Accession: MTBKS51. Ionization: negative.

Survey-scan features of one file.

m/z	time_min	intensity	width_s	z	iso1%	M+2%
233.785	17.91	3.5e1	4	-	-	-
208.829	17.91	3.4e1	4	-	-	-
124.890	17.92	1.7e1	5	-	-	-
245.806	17.93	3.5e1	4	-	-	-
122.893	17.93	2.8e1	7	-	-	-
135.899	17.93	2.7e1	5	-	-	-
747.508	17.93	1.7e1	3	-	-	-
117.933	17.94	1.9e1	6	-	-	-
140.868	17.94	1.6e1	6	-	-	-
178.863	17.94	3.0e1	3	-	-	-
242.803	17.94	2.8e1	3	-	-	-
129.874	17.94	2.5e1	3	-	-	-
425.691	17.94	1.6e1	5	-	-	-
186.877	17.94	1.6e1	3	-	-	-
207.835	17.95	4.9e1	13	-	-	-
182.857	17.95	2.9e1	3	-	-	-
451.716	17.95	2.1e1	4	-	-	-
470.687	17.95	1.8e1	5	-	-	-
661.600	17.95	1.6e1	6	-	-	-
180.858	17.96	4.7e1	5	-	-	-
138.870	17.96	4.6e1	7	-	-	-
679.562	17.96	2.1e1	4	-	-	-
130.887	17.96	1.5e1	5	-	-	-
172.867	17.97	4.1e1	8	-	-	-
852.480	17.97	1.2e1	4	-	-	-
183.010	17.97	1.2e1	5	-	-	-
129.937	17.97	1.0e1	6	-	-	-
209.834	17.98	2.9e1	4	-	-	-
100.927	17.98	2.8e1	7	-	-	-
190.881	17.98	2.1e1	6	-	-	-
706.609	17.98	2.0e1	4	-	-	-
469.781	17.99	3.9e1	7	-	-	-
103.921	17.99	2.6e1	6	-	-	-
755.536	17.99	1.8e1	4	-	-	-
368.765	17.99	1.5e1	5	-	-	-
145.930	17.99	4.1e1	9	-	-	-
790.537	17.99	2.4e1	6	-	-	-
255.837	17.99	2.3e1	7	-	-	-
326.829	17.99	2.2e1	3	-	-	-
412.763	17.99	1.6e1	4	-	-	-
721.550	17.99	9.1e0	5	-	-	-
564.676	18.00	2.4e1	6	-	-	-
459.749	18.00	2.4e1	5	-	-	-
714.592	18.00	2.1e1	6	-	-	-
186.885	18.00	1.9e1	4	-	-	-
274.856	18.00	1.7e1	5	-	-	-
538.718	18.00	1.4e1	10	-	-	-
218.866	18.01	5.3e1	10	-	-	-
560.674	18.01	3.9e1	6	-	-	-
638.626	18.01	3.3e1	4	-	-	-
671.618	18.01	2.5e1	7	-	-	-
101.942	18.01	1.7e1	9	-	-	-
738.556	18.01	1.7e1	6	-	-	-
474.700	18.01	1.5e1	5	-	-	-
684.624	18.01	1.2e1	3	-	-	-
453.780	18.02	3.9e1	16	-	-	-
364.794	18.02	2.9e1	8	-	-	-
164.849	18.02	2.6e1	4	-	-	-
648.613	18.02	1.9e1	5	-	-	-
335.803	18.02	1.7e1	4	-	-	-
742.565	18.02	1.5e1	3	-	-	-
537.712	18.03	3.2e1	7	-	-	-
562.684	18.03	2.9e1	11	-	-	-
261.859	18.03	1.6e1	5	-	-	-
420.789	18.04	2.1e1	4	-	-	-
692.619	18.04	9.1e0	4	-	-	-
570.708	18.05	5.4e1	9	-	-	-
352.857	18.05	3.9e1	8	-	-	-
174.874	18.05	3.5e1	4	-	-	-
219.880	18.05	1.5e1	4	-	-	-
541.709	18.05	4.1e1	5	-	-	-
170.866	18.05	2.5e1	5	-	-	-
679.611	18.05	1.9e1	5	-	-	-
250.837	18.05	1.3e1	5	-	-	-
698.556	18.05	1.0e1	6	-	-	-
136.870	18.06	1.9e1	7	-	-	-
132.867	18.06	1.2e1	7	-	-	-
823.492	18.06	9.1e0	4	-	-	-
137.009	18.07	4.8e1	10	-	-	-
435.718	18.07	2.1e1	7	-	-	-
628.658	18.07	1.6e1	3	-	-	-
170.829	18.07	1.5e1	5	-	-	-
703.637	18.07	1.3e1	5	-	-	-
208.843	18.08	2.2e1	5	-	-	-
129.880	18.08	1.8e1	9	-	-	-
515.679	18.08	1.8e1	8	-	-	-
290.802	18.08	1.7e1	4	-	-	-
215.869	18.08	1.6e1	5	-	-	-
116.930	18.09	2.0e1	5	-	-	-
732.567	18.09	1.6e1	4	-	-	-
352.851	18.10	4.1e1	4	-	-	-
568.694	18.10	2.2e1	5	-	-	-
527.673	18.10	1.5e1	4	-	-	-
278.846	18.10	1.3e1	2	-	-	-
741.567	18.10	7.1e0	4	-	-	-
689.621	18.11	1.3e1	3	-	-	-
804.539	18.12	1.6e1	3	-	-	-
363.783	18.12	1.5e1	5	-	-	-
171.873	18.12	1.2e1	3	-	-	-
616.723	18.12	1.1e1	5	-	-	-
294.835	18.12	1.0e1	4	-	-	-
486.693	18.14	1.3e1	6	-	-	-
150.911	18.14	9.1e0	3	-	-	-
488.715	18.14	8.1e0	5	-	-	-
379.788	18.16	2.3e1	6	-	-	-
172.866	18.16	1.3e1	7	-	-	-
607.657	18.16	1.1e1	4	-	-	-
180.902	18.16	2.9e1	5	-	-	-
435.728	18.16	1.1e1	4	-	-	-
354.764	18.16	8.1e0	4	-	-	-
603.650	18.17	1.1e1	4	-	-	-
128.929	18.17	9.1e0	4	-	-	-
170.872	18.17	7.1e0	7	-	-	-
523.714	18.18	1.3e1	8	-	-	-
490.720	18.18	8.1e0	4	-	-	-
703.618	18.18	7.2e0	6	-	-	-
835.517	18.18	5.1e0	6	-	-	-
144.895	18.18	4.4e0	4	-	-	-
570.703	18.19	4.2e1	7	-	-	-
364.791	18.19	2.2e1	4	-	-	-
253.832	18.19	1.6e1	4	-	-	-
368.777	18.20	9.1e0	5	-	-	-
163.844	18.21	1.4e1	5	-	-	-
722.567	18.21	7.1e0	4	-	-	-
525.711	18.21	1.8e1	5	-	-	-
379.782	18.21	1.4e1	5	-	-	-
582.703	18.22	8.1e0	5	-	-	-
330.798	18.22	6.1e0	4	-	-	-
835.517	18.22	5.1e0	6	-	-	-
206.919	18.22	4.1e0	3	-	-	-
183.015	18.23	1.6e1	7	-	-	-
101.942	18.23	1.1e1	6	-	-	-
182.896	18.23	8.9e0	3	-	-	-
564.729	18.23	7.1e0	3	-	-	-
259.869	18.23	6.8e0	3	-	-	-
102.913	18.23	4.1e0	5	-	-	-
350.845	18.24	1.3e1	3	-	-	-
665.602	18.24	6.9e0	3	-	-	-
287.774	18.24	6.1e0	4	-	-	-
144.945	18.24	5.6e0	8	-	-	-
771.549	18.24	5.1e0	3	-	-	-
559.693	18.24	5.1e0	3	-	-	-
137.010	18.25	5.1e1	17	-	-	-
364.800	18.25	1.6e1	7	-	-	-
297.823	18.25	1.6e1	7	-	-	-
278.850	18.25	8.1e0	4	-	-	-
134.985	18.25	6.6e0	8	-	-	-
136.869	18.26	9.1e0	5	-	-	-
263.865	18.27	4.7e1	7	-	-	-
615.696	18.27	1.4e1	3	-	-	-
290.801	18.27	1.2e1	4	-	-	-
508.712	18.27	5.1e0	4	-	-	-
152.897	18.27	2.9e1	17	-	-	-
453.784	18.27	2.2e1	3	-	-	-
278.845	18.27	7.9e0	4	-	-	-
381.755	18.27	3.0e0	5	-	-	-
408.798	18.28	1.1e1	3	-	-	-
492.716	18.28	9.0e0	5	-	-	-
388.812	18.28	6.1e0	5	-	-	-
509.658	18.28	3.0e0	3	-	-	-
174.877	18.29	2.5e1	13	-	-	-
557.717	18.29	8.1e0	3	-	-	-
303.859	18.29	5.1e0	5	-	-	-
570.708	18.30	1.7e1	10	-	-	-
117.935	18.30	1.3e1	3	-	-	-
417.773	18.31	4.1e0	3	-	-	-
525.723	18.32	1.2e1	3	-	-	-
425.787	18.32	6.1e0	4	-	-	-
297.829	18.32	9.1e0	4	-	-	-
350.845	18.32	8.5e0	3	-	-	-
194.908	18.34	5.1e0	9	-	-	-
180.905	18.35	1.5e1	4	-	-	-
144.885	18.35	4.1e0	4	-	-	-
521.717	18.36	6.5e0	5	-	-	-
130.886	18.36	5.1e0	5	-	-	-
132.865	18.37	6.0e0	3	-	-	-
159.892	18.37	5.1e0	4	-	-	-
469.778	18.38	1.5e1	6	-	-	-
105.935	18.38	6.1e0	6	-	-	-
537.705	18.38	5.9e0	7	-	-	-
160.889	18.38	1.5e1	6	-	-	-
196.889	18.38	6.1e0	8	-	-	-
301.799	18.39	4.1e0	3	-	-	-
755.542	18.39	3.0e0	4	-	-	-
103.918	18.40	1.8e1	11	-	-	-
254.841	18.40	7.1e0	8	-	-	-
263.868	18.41	3.5e1	4	-	-	-
173.875	18.41	3.0e1	5	-	-	-
183.013	18.41	2.0e1	13	-	-	-
655.647	18.41	4.2e0	3	-	-	-
129.938	18.41	4.1e0	6	-	-	-
138.017	18.42	3.0e0	6	-	-	-
334.800	18.43	8.4e0	6	-	-	-
380.773	18.43	5.1e0	6	-	-	-
571.728	18.43	3.0e0	5	-	-	-
468.692	18.43	3.0e0	4	-	-	-
152.895	18.43	1.6e1	4	-	-	-
229.018	18.43	6.1e0	6	-	-	-
467.773	18.44	9.1e0	6	-	-	-
480.693	18.44	5.1e0	5	-	-	-
